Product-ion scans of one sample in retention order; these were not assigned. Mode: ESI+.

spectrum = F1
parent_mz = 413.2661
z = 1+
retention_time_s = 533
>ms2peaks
413.2669;999
84.0532;26
332.6971;26
124.8654;26
153.0376;25
388.8881;23
END

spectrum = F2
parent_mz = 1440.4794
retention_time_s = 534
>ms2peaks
1437.5427;999
1438.7656;944
1438.5629;902
1436.4102;852
1433.4761;489
1436.1903;415
1413.6605;373
1317.9838;368
129.1024;345
1419.2372;339
1433.0309;321
578.9600;297
1421.0421;296
325.8298;285
506.7419;280
895.2825;268
1121.6520;263
1009.0706;262
END

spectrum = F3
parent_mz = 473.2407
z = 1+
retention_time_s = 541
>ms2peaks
80.9477;999
473.2403;970
437.2637;732
84.0805;44
459.7472;41
END

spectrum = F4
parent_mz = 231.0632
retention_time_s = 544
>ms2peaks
231.0665;999
129.0652;152
190.0400;142
146.0680;78
162.0451;75
128.0619;66
216.0430;59
172.0295;29
189.0366;29
161.0418;28
145.0647;24
86.0963;16
118.0731;13
156.0523;12
147.0217;9
156.0638;9
171.0260;7
117.0698;7
END

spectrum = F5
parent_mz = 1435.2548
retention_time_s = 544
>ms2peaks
1433.6360;999
1432.3232;662
1433.4728;613
1415.2509;598
1429.4529;493
1422.9399;419
1425.5006;375
1158.4664;371
1423.7125;365
348.0481;318
317.7560;310
228.7537;308
234.1236;291
970.9216;290
326.1071;281
155.1724;278
301.0575;269
379.8122;253
END

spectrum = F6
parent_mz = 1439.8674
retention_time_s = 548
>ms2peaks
1306.6240;999
1408.9823;925
1437.9451;814
1432.0098;694
1435.7889;664
1427.2332;663
1436.6299;630
1438.2512;582
758.8138;577
1103.6248;558
850.3575;551
427.3775;533
1419.5499;525
609.2220;525
313.7529;500
1040.6591;488
197.9610;400
END

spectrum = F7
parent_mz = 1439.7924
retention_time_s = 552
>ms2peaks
1188.1117;999
1436.4995;969
1252.9587;920
1428.3824;818
1427.4086;775
1404.9489;744
1173.6198;712
1436.9375;695
684.7299;693
487.1264;580
594.7244;560
256.0311;541
END

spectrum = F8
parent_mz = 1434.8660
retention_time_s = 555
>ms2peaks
1428.1650;999
1356.9348;718
1432.3334;670
1432.1332;667
1405.0410;590
1381.6337;545
338.2701;498
480.5439;462
567.1436;442
349.8339;429
431.2229;421
209.8381;410
377.4431;401
150.1798;343
END

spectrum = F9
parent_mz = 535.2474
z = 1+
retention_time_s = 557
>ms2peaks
142.9384;999
535.2477;427
END

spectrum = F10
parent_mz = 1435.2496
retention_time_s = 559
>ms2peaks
1433.7073;999
1432.6073;731
1430.1530;707
1431.3740;613
1391.1654;518
1427.8500;506
442.6690;505
811.8120;462
384.0422;460
532.5720;438
731.9465;427
136.0758;416
455.7184;413
171.0690;384
129.1024;367
END

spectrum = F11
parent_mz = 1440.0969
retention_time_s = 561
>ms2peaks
1438.1533;999
1367.7963;572
1432.8700;436
1438.5917;425
1437.7944;421
1435.4773;404
1392.0294;351
670.8657;303
504.2286;295
267.0746;236
329.0475;232
213.0851;229
149.9267;212
197.0774;204
165.1502;200
END

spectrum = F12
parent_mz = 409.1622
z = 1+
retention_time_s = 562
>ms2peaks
409.1628;999
110.0714;20
312.0668;19
89.1147;19
71.0153;18
END

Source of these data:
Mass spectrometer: Orbitrap Fusion Lumos
Study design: Bifidobacterium longum was grown for 8 hours with or without a bile salt hydrolase inhibitor (GR-7) and with cholic acid and deoxycholic acid. The study examines how inhibiting bile salt hydrolase changes the metabolome, with media and blank controls.
Preparation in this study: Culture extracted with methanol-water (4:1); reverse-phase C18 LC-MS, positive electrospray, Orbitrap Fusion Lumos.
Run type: pooled QC
Method: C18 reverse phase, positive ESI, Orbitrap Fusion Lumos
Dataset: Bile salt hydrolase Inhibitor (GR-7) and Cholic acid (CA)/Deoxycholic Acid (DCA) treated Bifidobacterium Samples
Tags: Bifidobacterium, Bile Acids, GR-7
